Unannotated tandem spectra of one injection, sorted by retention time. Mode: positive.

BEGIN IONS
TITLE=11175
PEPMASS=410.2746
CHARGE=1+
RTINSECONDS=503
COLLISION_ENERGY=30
126.1287 999
284.2961 795
59.9909 527
102.9011 509
85.9572 500
239.7984 473
73.0743 463
END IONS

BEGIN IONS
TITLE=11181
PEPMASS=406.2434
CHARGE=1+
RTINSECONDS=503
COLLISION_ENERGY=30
88.1119 999
72.6406 629
237.4677 580
192.3220 574
193.7369 540
258.5597 538
177.9170 526
END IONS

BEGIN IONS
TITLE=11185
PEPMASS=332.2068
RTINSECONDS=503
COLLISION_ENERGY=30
88.1121 999
93.2460 769
119.8867 689
301.9823 674
122.7491 631
57.5275 609
END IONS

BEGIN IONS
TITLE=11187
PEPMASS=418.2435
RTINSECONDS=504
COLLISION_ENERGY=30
88.1119 999
74.0965 436
102.1279 346
77.3866 262
END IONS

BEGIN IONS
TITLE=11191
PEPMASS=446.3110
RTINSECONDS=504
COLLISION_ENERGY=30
88.1118 999
102.1278 241
392.4048 173
113.0592 162
END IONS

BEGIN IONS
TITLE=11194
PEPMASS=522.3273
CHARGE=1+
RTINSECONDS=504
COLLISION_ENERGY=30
88.1120 999
124.5318 463
84.2728 457
83.4478 442
77.6835 429
56.9832 426
END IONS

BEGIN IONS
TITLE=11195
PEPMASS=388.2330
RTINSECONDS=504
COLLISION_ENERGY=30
88.1118 999
169.0858 250
336.1535 217
104.9548 183
END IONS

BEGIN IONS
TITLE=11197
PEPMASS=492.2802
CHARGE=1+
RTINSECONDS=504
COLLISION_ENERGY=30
102.1275 999
88.1119 823
59.0603 573
97.0647 440
469.3778 329
END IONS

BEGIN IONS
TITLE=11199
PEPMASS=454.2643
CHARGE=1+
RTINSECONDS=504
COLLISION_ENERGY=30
57.8506 999
111.5547 934
393.0769 890
80.1910 840
113.8877 812
END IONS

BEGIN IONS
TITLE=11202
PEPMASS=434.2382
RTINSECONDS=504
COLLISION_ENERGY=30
88.1121 999
74.0962 528
216.8169 371
242.9290 368
116.1466 342
258.2113 311
109.9666 304
END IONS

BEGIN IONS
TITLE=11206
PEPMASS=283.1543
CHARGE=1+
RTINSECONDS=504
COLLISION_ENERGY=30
127.7663 999
97.0504 898
147.9421 869
90.3893 801
END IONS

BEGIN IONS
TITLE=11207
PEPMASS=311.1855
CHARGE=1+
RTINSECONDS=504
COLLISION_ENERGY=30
184.8466 999
192.9336 958
239.7975 930
109.1005 869
221.9430 753
END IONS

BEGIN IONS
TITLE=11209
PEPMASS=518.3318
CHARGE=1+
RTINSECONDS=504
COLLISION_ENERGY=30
88.1122 999
57.5250 647
77.7486 591
82.1624 590
58.4547 580
104.3622 567
67.1629 565
68.0591 560
266.3681 539
60.2157 502
57.5355 489
END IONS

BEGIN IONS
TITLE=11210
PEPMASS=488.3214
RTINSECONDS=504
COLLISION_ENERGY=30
88.1119 999
102.1277 364
237.7684 345
101.8826 287
END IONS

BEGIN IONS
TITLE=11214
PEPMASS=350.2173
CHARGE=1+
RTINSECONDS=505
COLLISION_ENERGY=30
67.3267 999
141.7943 865
81.3172 823
124.0589 808
61.7925 760
END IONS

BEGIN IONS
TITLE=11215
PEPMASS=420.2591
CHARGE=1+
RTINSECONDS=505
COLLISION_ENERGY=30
59.0605 999
74.0958 731
204.1675 650
220.2239 631
303.8594 622
END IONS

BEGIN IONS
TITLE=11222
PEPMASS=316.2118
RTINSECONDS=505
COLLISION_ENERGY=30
88.1119 999
102.0907 746
316.2161 694
111.0440 680
215.9366 525
END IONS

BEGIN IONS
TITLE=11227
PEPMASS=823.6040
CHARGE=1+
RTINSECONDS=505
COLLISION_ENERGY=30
184.0732 999
340.3210 555
823.6050 332
623.4946 153
542.3261 143
END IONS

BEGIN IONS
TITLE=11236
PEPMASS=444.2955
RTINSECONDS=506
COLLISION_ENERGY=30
88.1122 999
102.1281 427
432.3679 304
88.1051 270
END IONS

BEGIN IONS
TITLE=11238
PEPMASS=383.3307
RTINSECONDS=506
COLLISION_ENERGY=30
383.3279 999
129.8881 352
95.0853 343
123.0812 315
END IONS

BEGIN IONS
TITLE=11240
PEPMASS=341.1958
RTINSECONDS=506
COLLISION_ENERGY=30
137.0963 999
121.1009 981
125.8299 789
187.7756 748
56.0218 737
END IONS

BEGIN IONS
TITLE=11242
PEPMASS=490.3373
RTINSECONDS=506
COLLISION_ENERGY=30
88.1121 999
123.0798 458
59.0602 437
115.0757 407
247.2742 385
126.9762 376
152.9086 356
END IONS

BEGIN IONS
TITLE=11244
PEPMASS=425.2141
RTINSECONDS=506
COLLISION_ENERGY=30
218.8545 999
57.0631 923
50.9460 882
194.1905 807
END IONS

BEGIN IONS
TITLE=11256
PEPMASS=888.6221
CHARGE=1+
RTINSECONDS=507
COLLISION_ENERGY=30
184.0732 999
830.5687 41
119.0855 35
184.0519 32
329.9539 30
429.2544 28
130.9679 25
199.2202 24
END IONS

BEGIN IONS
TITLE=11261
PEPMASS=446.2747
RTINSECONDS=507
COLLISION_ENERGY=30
88.1118 999
102.1276 397
77.9190 323
149.0230 317
64.9288 313
244.2005 267
59.0603 260
END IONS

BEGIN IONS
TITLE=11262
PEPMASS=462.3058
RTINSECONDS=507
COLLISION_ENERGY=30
88.1121 999
97.0645 879
84.9760 804
60.0455 705
END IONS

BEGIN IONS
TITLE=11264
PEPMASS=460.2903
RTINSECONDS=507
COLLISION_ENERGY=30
159.0651 999
119.0852 759
383.3168 710
88.1115 648
59.0604 450
393.7686 365
102.1278 348
124.8770 335
289.2918 320
204.1914 318
END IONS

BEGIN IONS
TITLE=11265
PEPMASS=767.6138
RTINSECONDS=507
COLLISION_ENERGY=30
184.0732 999
146.1173 180
767.6193 153
185.0766 143
340.3211 72
86.0965 33
END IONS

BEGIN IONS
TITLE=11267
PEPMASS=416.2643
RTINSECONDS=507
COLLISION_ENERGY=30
88.1120 999
102.1272 458
56.8896 385
68.8975 337
END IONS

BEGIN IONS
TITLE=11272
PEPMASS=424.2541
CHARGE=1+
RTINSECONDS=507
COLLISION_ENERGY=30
189.9745 999
119.6686 983
83.2113 892
65.9151 874
273.2561 851
77.7384 819
END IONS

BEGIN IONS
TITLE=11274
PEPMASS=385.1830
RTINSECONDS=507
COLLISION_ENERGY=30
97.0649 999
88.1116 994
109.0647 892
160.1711 833
50.8971 772
53.9272 728
76.9596 625
END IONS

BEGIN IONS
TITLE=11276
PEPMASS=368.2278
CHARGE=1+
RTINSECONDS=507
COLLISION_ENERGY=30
88.1118 999
173.4524 974
91.9995 872
69.7988 772
67.8214 764
101.0885 764
56.4969 733
54.3435 689
END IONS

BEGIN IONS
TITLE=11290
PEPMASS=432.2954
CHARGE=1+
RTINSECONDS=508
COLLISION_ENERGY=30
88.1119 999
123.0800 244
174.1616 221
132.0948 206
END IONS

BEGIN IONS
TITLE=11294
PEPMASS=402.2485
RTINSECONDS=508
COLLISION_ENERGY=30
88.1119 999
109.1013 472
377.8385 456
81.8745 454
END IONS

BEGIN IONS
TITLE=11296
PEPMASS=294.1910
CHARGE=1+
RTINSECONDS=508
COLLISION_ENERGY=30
51.1617 999
64.8270 850
134.5318 812
59.0859 780
END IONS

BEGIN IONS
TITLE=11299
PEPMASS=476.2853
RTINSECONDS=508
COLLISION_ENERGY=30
59.0602 999
126.1843 831
51.8873 802
337.4696 796
381.0769 727
114.7310 701
71.0861 684
110.3759 653
END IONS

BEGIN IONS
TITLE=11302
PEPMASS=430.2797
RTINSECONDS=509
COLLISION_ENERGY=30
88.1119 999
103.0254 434
229.1007 431
70.9254 380
170.0810 377
END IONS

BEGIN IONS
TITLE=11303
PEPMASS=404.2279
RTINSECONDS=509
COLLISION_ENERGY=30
88.1120 999
124.1715 440
102.6874 387
90.1653 369
129.1429 364
END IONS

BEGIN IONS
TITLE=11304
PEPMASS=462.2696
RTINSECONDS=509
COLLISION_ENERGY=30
88.1120 999
102.1278 695
59.0602 552
287.3052 436
108.1104 427
END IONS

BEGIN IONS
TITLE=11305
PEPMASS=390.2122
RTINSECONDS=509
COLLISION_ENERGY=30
149.0233 999
88.1124 153
167.0345 136
71.0853 131
343.3102 114
169.0869 99
END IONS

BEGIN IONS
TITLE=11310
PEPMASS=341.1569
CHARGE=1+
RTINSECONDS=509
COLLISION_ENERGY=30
118.7749 999
208.7028 980
104.4317 902
END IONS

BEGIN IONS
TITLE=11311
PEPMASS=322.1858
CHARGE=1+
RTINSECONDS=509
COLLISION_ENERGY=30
57.0950 999
56.2262 780
100.0080 763
132.0908 730
301.2321 720
END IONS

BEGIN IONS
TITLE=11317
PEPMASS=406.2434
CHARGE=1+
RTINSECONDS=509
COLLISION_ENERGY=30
88.1118 999
297.1877 685
131.3109 626
57.9343 612
75.8088 570
END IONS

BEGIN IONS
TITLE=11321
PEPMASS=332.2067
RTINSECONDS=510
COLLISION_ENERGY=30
88.1121 999
169.0844 877
211.9367 607
296.8621 601
END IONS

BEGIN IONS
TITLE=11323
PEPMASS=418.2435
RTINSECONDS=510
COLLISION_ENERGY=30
88.1121 999
59.0604 452
88.4693 351
END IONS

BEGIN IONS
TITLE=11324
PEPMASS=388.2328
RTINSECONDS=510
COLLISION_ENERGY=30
88.1118 999
139.1857 207
81.9492 207
103.0640 181
END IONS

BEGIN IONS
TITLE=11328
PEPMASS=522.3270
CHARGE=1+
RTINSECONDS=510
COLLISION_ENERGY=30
142.4970 999
138.1978 970
57.5085 962
72.8283 913
158.2487 911
END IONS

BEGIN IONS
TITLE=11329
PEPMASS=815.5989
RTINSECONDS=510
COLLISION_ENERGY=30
184.0732 999
632.4755 380
146.9815 288
185.0771 126
86.0965 122
631.4732 83
756.4646 67
633.4830 34
106.0356 34
200.9084 30
198.1775 29
END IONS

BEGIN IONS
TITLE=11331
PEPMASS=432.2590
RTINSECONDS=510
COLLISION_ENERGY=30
88.1120 999
59.0601 395
112.9125 339
74.0964 309
393.9798 297
90.9872 293
393.3004 275
243.1124 252
END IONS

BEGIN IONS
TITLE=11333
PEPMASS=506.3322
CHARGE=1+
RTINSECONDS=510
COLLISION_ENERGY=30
88.1120 999
123.0797 341
182.0233 305
END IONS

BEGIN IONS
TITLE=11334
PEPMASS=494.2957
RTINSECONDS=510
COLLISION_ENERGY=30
105.0199 999
226.9436 949
270.8324 816
204.2202 732
END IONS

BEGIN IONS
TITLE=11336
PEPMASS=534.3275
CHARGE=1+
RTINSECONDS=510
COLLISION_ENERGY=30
88.1119 999
67.7865 615
59.0603 564
443.7217 481
147.4736 470
END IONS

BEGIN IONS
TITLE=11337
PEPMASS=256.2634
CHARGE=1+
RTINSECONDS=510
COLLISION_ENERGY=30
256.2634 999
111.0440 165
56.1899 142
51.5198 135
59.1022 134
218.4911 132
127.5928 116
END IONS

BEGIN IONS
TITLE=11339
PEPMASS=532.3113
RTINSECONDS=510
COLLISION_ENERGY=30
88.1118 999
189.0725 631
302.1323 538
277.3698 514
END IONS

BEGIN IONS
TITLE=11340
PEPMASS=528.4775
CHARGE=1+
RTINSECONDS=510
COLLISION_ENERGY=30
375.8010 999
351.3540 950
494.1705 922
88.1122 879
END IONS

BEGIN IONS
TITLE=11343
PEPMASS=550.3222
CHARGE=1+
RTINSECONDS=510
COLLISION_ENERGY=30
77.9214 999
87.0291 996
151.1805 938
329.7677 929
215.7615 927
166.9745 818
END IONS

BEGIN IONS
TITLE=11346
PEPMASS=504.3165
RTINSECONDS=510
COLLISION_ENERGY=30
88.1118 999
102.1276 790
218.8693 428
500.0608 425
END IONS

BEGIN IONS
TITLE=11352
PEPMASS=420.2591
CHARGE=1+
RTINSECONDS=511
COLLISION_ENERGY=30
92.3396 999
74.1485 906
65.4504 890
END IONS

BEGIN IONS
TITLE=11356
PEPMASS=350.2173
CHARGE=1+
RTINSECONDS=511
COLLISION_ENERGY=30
190.3717 999
94.2792 964
274.7147 906
59.7610 874
87.6178 873
END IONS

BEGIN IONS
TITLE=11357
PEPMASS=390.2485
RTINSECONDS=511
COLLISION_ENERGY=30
149.0233 999
88.1117 211
71.0852 100
354.2532 91
END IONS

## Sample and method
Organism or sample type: Caenorhabditis elegans
MS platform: Thermo Orbitrap ID-X Tribrid
Run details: method: positive mode lipidomics, C18; time: day 1 adult; material: whole worms (day 1 adults); medium: NGM plates with OP50, 51 mM NaCl; genotype: osm-8(dr170) mutant; sample source: C.Elegans tissue
Data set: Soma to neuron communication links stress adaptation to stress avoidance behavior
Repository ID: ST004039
